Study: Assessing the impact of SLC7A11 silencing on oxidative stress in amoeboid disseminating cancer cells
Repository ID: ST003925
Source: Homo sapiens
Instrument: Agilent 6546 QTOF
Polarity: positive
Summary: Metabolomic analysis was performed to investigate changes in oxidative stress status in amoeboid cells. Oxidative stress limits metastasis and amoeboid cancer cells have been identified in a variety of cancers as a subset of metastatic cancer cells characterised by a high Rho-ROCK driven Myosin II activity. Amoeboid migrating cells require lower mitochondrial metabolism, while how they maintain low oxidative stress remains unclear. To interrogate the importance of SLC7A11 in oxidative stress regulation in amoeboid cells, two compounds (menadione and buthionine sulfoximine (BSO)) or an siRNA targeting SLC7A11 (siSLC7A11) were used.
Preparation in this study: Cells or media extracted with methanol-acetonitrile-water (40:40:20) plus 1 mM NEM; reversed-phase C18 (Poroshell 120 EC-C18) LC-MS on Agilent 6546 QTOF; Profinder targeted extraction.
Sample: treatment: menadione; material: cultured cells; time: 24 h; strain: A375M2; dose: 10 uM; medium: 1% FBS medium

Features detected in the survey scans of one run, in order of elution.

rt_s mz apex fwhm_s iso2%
574 558.516 8.1e3 5 -
574 170.116 7.5e3 9 -
574 558.631 6.2e3 10 -
575 560.229 3.5e4 10 -
575 416.108 3.4e4 12 10
575 1672.529 2.0e4 9 46
575 216.121 1.9e4 11 -
575 358.103 1.7e4 13 -
575 156.064 1.6e4 12 -
575 130.049 1.5e4 13 -
575 186.056 1.3e4 11 -
575 577.155 1.3e4 13 -
575 1291.317 1.1e4 12 -
575 364.145 1.1e4 6 -
575 437.145 1.1e4 12 -
575 142.031 1.0e4 11 -
575 313.082 9.9e3 13 -
575 286.083 9.3e3 10 -
575 184.041 8.9e3 11 -
575 848.265 7.3e3 5 -
575 521.654 7.1e3 11 -
575 558.549 6.9e3 10 -
575 583.391 6.7e3 7 -
575 108.043 6.0e3 16 -
575 342.163 5.9e3 6 -
575 471.081 5.6e3 16 -
576 1329.265 3.1e4 14 31
576 243.168 3.0e4 10 -
576 113.004 2.4e4 13 -
576 261.088 2.3e4 8 -
576 540.171 2.0e4 13 -
576 1313.295 1.3e4 13 26
576 410.095 1.2e4 10 -
576 611.480 1.1e4 6 -
576 669.485 9.6e3 5 -
576 277.077 8.7e3 6 -
576 520.794 8.2e3 7 -
576 558.490 7.7e3 13 -
576 312.158 7.6e3 10 -
576 295.072 6.0e3 12 -
576 558.577 5.7e3 11 -
577 480.277 2.3e4 5 -
577 446.235 2.3e4 6 -
577 1279.768 1.7e4 8 31
577 275.565 1.7e4 14 -
577 1159.316 1.2e4 16 -
577 326.075 1.2e4 9 -
577 438.090 1.1e4 10 -
577 290.579 1.1e4 17 -
577 558.501 6.5e3 5 -
577 1040.581 6.2e3 8 -
577 462.190 5.8e3 5 -
577 617.230 5.7e3 10 -
578 411.220 1.8e4 6 -
578 427.261 1.3e4 6 -
578 758.105 1.0e4 18 -
578 421.129 7.5e3 10 -
578 1505.224 6.6e3 15 -
578 262.575 6.5e3 15 -
578 250.152 6.3e3 7 -
578 1175.281 6.2e3 16 -
578 452.211 5.9e3 7 -
578 209.126 5.9e3 5 -
578 581.128 5.6e3 4 -
579 311.064 1.5e4 8 -
579 283.070 1.4e4 7 -
579 523.142 1.2e4 11 -
579 451.211 1.1e4 8 -
579 147.090 7.5e3 8 -
580 311.155 3.4e4 10 -
580 602.144 3.3e4 9 10
580 405.522 1.2e4 8 -
580 810.037 1.1e4 21 -
580 350.203 9.8e3 6 -
580 532.196 9.5e3 4 -
580 213.534 7.3e3 18 -
580 284.571 7.3e3 15 -
580 197.988 7.0e3 18 -
580 985.998 6.9e3 20 -
580 949.054 5.8e3 20 -
580 267.576 5.7e3 17 -
580 596.628 5.6e3 16 -
580 932.072 5.6e3 16 -
581 213.071 2.0e4 6 -
581 794.068 1.5e4 8 27
581 778.105 1.4e4 9 -
581 618.110 8.6e3 8 -
581 624.127 7.9e3 8 -
581 317.541 7.8e3 6 -
581 970.030 7.4e3 9 -
581 242.097 6.3e3 8 -
581 391.157 6.1e3 4 -
581 171.111 6.1e3 5 -
582 476.302 1.3e4 5 -
582 246.167 1.2e4 6 -
582 490.260 1.0e4 5 -
582 360.235 9.5e3 7 -
582 253.116 7.1e3 7 -
582 118.121 6.7e3 4 -
582 816.051 6.5e3 8 -
582 497.231 6.3e3 4 -
582 645.213 6.0e3 9 -
582 800.087 6.0e3 8 -
583 521.303 3.1e4 5 -
583 326.114 1.9e4 7 -
583 109.942 8.9e3 27 -
583 218.938 6.9e3 48 -
583 412.113 6.7e3 6 -
583 323.035 6.3e3 7 -
583 495.150 6.2e3 8 -
584 180.070 1.1e4 27 -
584 433.201 1.0e4 5 -
585 1026.602 1.4e4 11 29
585 356.141 9.3e3 6 -
585 102.942 5.9e3 21 -
586 513.804 1.6e4 14 -
586 298.868 1.5e4 22 -
586 560.250 9.3e3 5 -
586 118.927 6.4e3 24 -
587 501.161 2.4e4 11 -
587 402.208 1.5e4 5 -
587 214.926 1.4e4 9 -
587 374.214 9.6e3 5 -
587 619.409 5.9e3 6 -
588 195.111 2.6e4 7 -
588 215.123 1.7e4 11 -
588 565.278 7.6e3 4 -
589 116.940 2.6e4 63 -
589 298.137 9.5e3 5 -
590 495.236 1.1e4 6 -
590 496.237 7.5e3 6 -
590 252.863 7.4e3 23 -
590 171.097 7.1e3 16 -
590 239.965 6.9e3 75 -
590 491.792 6.7e3 8 -
591 106.085 2.6e4 6 -
591 269.110 8.6e3 9 -
591 248.220 7.3e3 4 -
591 982.572 6.0e3 5 -
592 169.095 1.8e4 7 -
592 348.113 1.1e4 6 -
592 123.116 1.1e4 8 -
592 326.131 7.6e3 10 -
592 343.127 6.5e3 6 -
592 239.123 6.2e3 14 -
593 520.327 1.0e4 5 -
593 596.139 7.4e3 8 -
593 541.258 5.6e3 4 -
594 334.220 2.5e4 5 -
594 326.114 2.0e4 6 -
594 602.143 1.0e4 5 -
594 352.207 6.1e3 4 -
595 757.405 2.6e4 8 13
595 483.150 1.9e4 6 -
595 772.090 1.5e4 5 -
595 596.129 1.5e4 6 -
595 253.116 1.3e4 5 -
595 216.121 1.1e4 11 -
595 504.239 8.6e3 5 -
595 323.035 7.3e3 6 -
595 794.070 6.3e3 7 -
596 288.178 8.5e3 5 -
596 310.160 7.1e3 4 -
596 397.168 5.8e3 11 -
597 609.304 5.9e3 5 -
598 320.155 6.8e3 7 -
598 520.812 5.7e3 10 -
599 370.158 3.3e4 5 -
599 195.111 2.5e4 7 -
599 284.144 1.6e4 5 -
599 247.108 7.6e3 6 -
600 489.012 2.3e4 6 -
600 202.084 2.1e4 5 -
600 227.100 1.4e4 6 -
600 313.050 1.2e4 7 -
600 533.304 1.1e4 5 -
600 732.493 1.1e4 5 -
600 160.074 1.1e4 4 -
600 510.993 1.0e4 6 -
600 139.085 9.5e3 6 -
600 526.958 7.2e3 6 -
600 110.059 7.2e3 11 -
600 202.051 6.4e3 5 -
600 491.121 6.4e3 5 -
600 532.976 5.9e3 5 -
601 199.106 1.4e4 5 -
601 202.105 1.2e4 6 -
601 539.262 1.2e4 5 -
601 438.206 9.0e3 6 -
601 246.932 6.9e3 75 -
602 267.118 8.3e3 9 -
602 564.353 7.1e3 6 -
603 453.340 1.2e4 6 -
604 158.116 2.6e4 6 -
604 198.951 2.6e4 43 -
604 220.933 2.3e4 26 -
604 144.064 2.2e4 6 -
604 188.027 1.3e4 8 -
604 392.145 8.2e3 6 -
604 152.996 6.1e3 4 -
